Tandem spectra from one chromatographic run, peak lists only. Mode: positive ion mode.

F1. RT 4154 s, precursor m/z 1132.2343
580.6389 100
552.6074 95
566.6232 15
296.3304 5

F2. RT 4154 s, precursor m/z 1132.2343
580.8325 100
552.7988 90
566.8207 11
553.7494 3

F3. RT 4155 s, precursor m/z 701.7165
683.9037 100
665.9280 9
645.8920 8
449.5234 8
643.8777 8
407.4923 8
435.4411 7
682.9784 7
309.3277 6
631.9003 6
617.9050 6
533.7192 6
519.6791 6
547.7698 6
421.5087 6
477.6587 6
613.9175 5
337.4065 5
575.7759 5
267.3259 5
379.4620 5
561.7932 5
641.9966 5
505.7440 5
295.3200 5
684.8679 5
603.8050 4
655.8966 4

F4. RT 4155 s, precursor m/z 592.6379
574.8626 100
575.8237 18
574.0424 17

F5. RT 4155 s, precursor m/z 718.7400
701.9518 100
700.9860 33
577.6981 16
683.9199 11
662.8828 9
699.9226 5
660.9160 4
661.8453 3
702.7837 3

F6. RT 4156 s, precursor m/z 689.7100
671.9368 100
653.9119 28
670.9146 19
657.9031 13
631.8769 9
633.7953 9
672.7988 8
576.9084 5
632.9394 5
629.6996 4
630.9141 3
647.9589 3

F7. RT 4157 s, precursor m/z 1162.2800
581.6415 100
580.6384 48
582.6447 47

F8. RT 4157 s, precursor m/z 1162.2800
581.9031 100
580.9504 54
582.8458 50

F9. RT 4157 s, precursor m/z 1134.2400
581.6415 100
553.6104 95
552.6072 53
582.6449 50
580.6384 47
554.6135 45
296.3308 4
297.3336 3

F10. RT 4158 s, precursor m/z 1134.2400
581.8866 100
553.8570 91
582.8775 54
580.9211 50
552.8472 49
554.8284 46

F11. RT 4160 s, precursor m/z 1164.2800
582.6449 100
581.6417 65
583.6484 64
584.6507 16
580.6388 16

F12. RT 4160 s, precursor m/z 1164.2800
582.8795 100
581.8878 67
583.8508 66
584.8462 18
580.8774 17

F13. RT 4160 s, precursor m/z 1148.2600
581.6401 100
567.6261 76
566.6235 51
580.6372 49
568.6287 39
582.6447 38
585.4384 5
106.9144 5
112.9793 4
916.9695 4
763.3598 4
805.5519 4
741.7819 4
510.7868 4
243.9369 4
379.7483 4
1089.6553 4
191.0182 4
448.9108 4
357.1564 3
205.9899 3
448.9438 3

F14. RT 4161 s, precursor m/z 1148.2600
581.8545 100
567.8377 96
580.8446 52
582.8318 51
566.8238 51
568.7980 50

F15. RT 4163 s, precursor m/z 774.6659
580.8816 100
757.0168 18
756.0182 9

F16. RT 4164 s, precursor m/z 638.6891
620.9789 100
621.8061 30
619.9851 21
582.6626 20
581.6213 11
508.6522 8
422.7013 8
438.8008 7
604.7781 6
564.6443 6
575.0497 6
577.8804 6
593.9586 6
396.6542 6
468.5468 6
580.6503 6

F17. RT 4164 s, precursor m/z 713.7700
582.6454 100
581.6418 51
132.1383 20
580.6389 7
133.1416 6

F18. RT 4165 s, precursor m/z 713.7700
581.8739 100
582.8279 77
580.8790 17
583.6187 4
695.9459 3

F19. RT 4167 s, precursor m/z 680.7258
663.9274 100
662.9576 69
661.9585 30
624.9998 29
201.2408 28
646.0298 19
644.9633 11
173.2031 8
578.9338 7
605.8136 7
592.9526 6
664.7150 6

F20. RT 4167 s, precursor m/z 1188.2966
580.6385 100
608.6686 92
607.6569 14
606.6526 7
582.6398 5
581.6401 5
1159.8254 4
296.3302 4
324.3582 4
352.3915 3

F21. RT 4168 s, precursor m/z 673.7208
655.9289 100
656.8886 13
655.0187 8
615.8470 6
617.8755 6
637.8657 5
641.9463 5
505.6952 5
613.7847 5
151.1786 5
421.6630 4
589.8167 4
560.8895 4
561.7846 3
631.8840 3
597.9437 3
575.8547 3
519.7873 3

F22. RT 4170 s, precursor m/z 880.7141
863.0902 100
599.7407 53
600.7117 45
862.0862 43
597.7336 31
864.0527 21
835.8383 20
598.8123 16
846.0587 16
611.8037 13
825.0178 11
602.8515 9
625.6766 8
821.9698 8
820.9294 8
607.7700 8
601.7822 8
543.8674 7
524.8516 6
768.0955 6
544.8173 6
609.6448 5
797.1589 5
713.9012 5
768.9241 5
824.0641 5
783.1024 5
823.1381 5

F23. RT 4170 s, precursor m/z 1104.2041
580.6386 100
524.5754 97
552.6067 33
296.3307 4

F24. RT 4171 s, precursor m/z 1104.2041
580.8246 100
524.7444 77
552.7797 27
581.5256 4

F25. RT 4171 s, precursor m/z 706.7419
671.9059 100
688.9899 34
689.9882 32
653.9438 11
623.0287 8
687.9907 6
633.0407 4
382.6625 4

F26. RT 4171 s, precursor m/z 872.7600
855.9675 100
575.6683 31
574.6557 30
601.7041 22
600.6990 16
855.0491 16
573.6747 14
837.9677 10
599.7451 6
576.6934 5
577.6963 5
184.1116 4
854.2361 4
548.6781 4
572.6809 4
687.8083 4
602.6649 4
549.6232 4
856.7966 4
603.7078 3
816.9175 3

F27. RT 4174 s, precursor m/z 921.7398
580.8406 100
905.0188 100
904.1519 76
602.8268 41
552.7966 35
601.7511 35
861.9113 31
600.7186 31
575.6998 30
599.6973 29
576.7055 28
903.1277 26
862.9216 22
624.8181 18
622.8049 16
626.7736 14
887.1011 13
623.6543 12
621.7235 11
598.6891 11
652.8846 10
865.9388 10
650.7662 9
620.8168 8
625.7474 8
597.6847 8
649.7582 8
864.1227 7

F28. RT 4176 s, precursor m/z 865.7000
197.1231 100
848.0953 69
833.9387 58
198.1324 48
783.9197 34
809.9141 33
834.9553 33
669.8264 28
850.9207 24
806.9379 24
668.8385 22
667.8990 18
847.2302 17
782.9833 17
795.8314 15
715.8456 15
681.9014 15
580.8698 15
655.8827 15
727.8973 13
714.9484 13
646.8384 13
605.7324 12
769.8857 12
612.7510 12
613.7985 11
741.9418 11
550.6848 11

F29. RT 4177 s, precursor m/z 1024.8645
561.7214 100
464.5296 69
686.8217 33
714.7463 18
784.9022 14
1007.2025 13
543.7390 6
589.8285 3

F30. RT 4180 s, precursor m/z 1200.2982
620.8331 100
580.8894 61
613.7220 30
1182.4004 22
1140.3766 22
596.7338 10
606.7358 7
862.2402 7
1168.4937 6
1141.2695 5
1183.2419 4
938.3347 4
525.7291 4
1149.1603 4
641.8542 4
936.4794 3
640.8922 3
597.6986 3
1028.2191 3

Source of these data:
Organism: Homo sapiens
Instrument: LTQ Orbitrap Velos
Preparation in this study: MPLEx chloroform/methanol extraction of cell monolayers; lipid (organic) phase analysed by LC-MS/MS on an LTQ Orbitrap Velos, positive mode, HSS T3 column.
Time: 36 h
Method: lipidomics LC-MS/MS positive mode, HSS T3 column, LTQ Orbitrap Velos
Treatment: icMERS-CoV infection
Material: primary human airway epithelial cells
Dataset: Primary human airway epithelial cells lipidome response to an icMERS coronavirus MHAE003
